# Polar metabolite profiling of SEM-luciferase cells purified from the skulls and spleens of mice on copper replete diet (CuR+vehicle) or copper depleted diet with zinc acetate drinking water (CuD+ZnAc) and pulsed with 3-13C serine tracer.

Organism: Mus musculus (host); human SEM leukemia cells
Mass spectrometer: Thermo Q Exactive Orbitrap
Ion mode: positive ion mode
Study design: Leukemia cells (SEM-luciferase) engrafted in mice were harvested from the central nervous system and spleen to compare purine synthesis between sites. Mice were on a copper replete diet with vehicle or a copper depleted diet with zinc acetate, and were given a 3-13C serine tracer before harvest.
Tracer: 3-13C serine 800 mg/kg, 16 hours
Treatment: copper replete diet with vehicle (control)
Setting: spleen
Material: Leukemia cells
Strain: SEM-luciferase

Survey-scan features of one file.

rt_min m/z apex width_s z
8.18 958.133 7.2e5 13 -
8.18 473.055 6.7e5 13 -
8.18 351.040 6.0e5 26 -
8.18 759.576 5.8e5 7 -
8.18 147.065 4.7e5 11 -
8.18 80.964 3.6e5 17 -
8.20 688.554 1.3e6 8 2
8.20 768.089 1.2e6 9 -
8.20 697.067 9.5e5 7 2
8.20 525.010 9.4e5 14 -
8.20 958.609 6.9e5 7 -
8.20 635.558 6.0e5 6 -
8.20 638.035 5.9e5 6 -
8.20 819.107 5.9e5 8 -
8.20 626.547 5.6e5 5 -
8.20 185.058 5.4e5 21 -
8.20 531.041 3.2e5 10 -
8.20 83.453 2.9e5 7 -
8.22 824.063 1.6e6 11 1
8.22 802.081 1.4e6 10 1
8.22 147.068 1.3e6 21 -
8.22 769.089 1.0e6 6 -
8.22 190.118 9.3e5 21 -
8.22 699.545 7.4e5 5 -
8.22 656.055 6.8e5 9 -
8.22 957.610 6.7e5 8 -
8.22 574.530 5.4e5 10 -
8.22 457.550 5.2e5 10 -
8.22 927.099 4.8e5 5 -
8.22 83.454 3.3e5 8 -
8.23 698.066 1.0e6 7 -
8.23 130.043 8.9e5 16 -
8.23 332.548 7.6e5 16 -
8.23 637.037 7.2e5 9 -
8.23 130.089 6.6e5 13 -
8.23 106.086 5.5e5 16 -
8.25 634.559 1.2e6 9 -
8.25 524.016 9.0e5 13 -
8.25 553.051 8.7e5 14 -
8.25 252.028 8.4e5 14 -
8.25 413.984 5.4e5 13 -
8.25 563.539 5.1e5 7 -
8.25 130.041 4.2e5 21 -
8.25 254.030 3.7e5 6 -
8.25 98.984 3.1e5 14 -
8.27 393.058 8.0e5 14 -
8.27 232.077 7.6e5 13 -
8.27 130.009 6.2e5 15 -
8.27 560.045 4.1e5 22 -
8.27 625.048 3.1e5 14 -
8.29 131.046 1.1e6 19 -
8.29 400.007 7.4e5 18 -
8.29 104.118 5.8e5 37 -
8.29 394.057 5.4e5 16 -
8.29 127.027 5.0e5 21 -
8.29 646.974 3.9e5 13 -
8.31 427.043 8.5e5 18 -
8.31 130.056 6.8e5 23 -
8.31 104.115 6.6e5 14 -
8.31 148.082 6.3e5 14 -
8.31 163.977 4.0e5 13 -
8.31 174.039 4.0e5 18 -
8.31 173.091 3.8e5 21 -
8.31 104.121 3.7e5 22 -
8.31 475.095 3.2e5 14 -
8.33 104.136 1.6e6 13 -
8.33 147.029 6.6e5 15 -
8.33 149.999 6.2e5 24 -
8.33 125.984 5.7e5 16 -
8.33 214.089 3.4e5 13 -
8.35 147.124 7.4e5 8 -
8.35 229.114 5.4e5 19 -
8.35 130.010 4.3e5 24 -
8.35 486.042 3.1e5 11 -
8.35 210.059 2.4e5 10 -
8.37 104.079 1.5e6 15 -
8.37 323.131 1.2e6 14 -
8.37 147.084 1.1e6 22 -
8.37 129.018 1.0e6 23 -
8.37 146.980 8.7e5 26 -
8.37 762.558 3.9e5 9 -
8.37 362.061 3.1e5 8 -
8.37 428.115 2.8e5 6 -
8.37 111.007 2.6e5 15 -
8.39 649.431 3.4e5 16 -
8.41 158.153 9.5e5 14 -
8.41 104.113 8.9e5 23 -
8.41 95.012 8.1e5 22 -
8.41 360.044 5.9e5 21 -
8.41 204.085 4.1e5 15 -
8.41 112.050 3.2e5 10 -
8.43 474.094 1.6e6 14 -
8.43 233.072 5.9e5 9 -
8.43 344.049 5.4e5 14 -
8.43 211.069 4.7e5 38 -
8.43 189.086 4.1e5 22 -
8.43 365.087 3.2e5 11 -
8.43 258.068 3.0e5 7 -
8.43 83.270 2.8e5 19 -
8.44 104.078 1.3e6 14 -
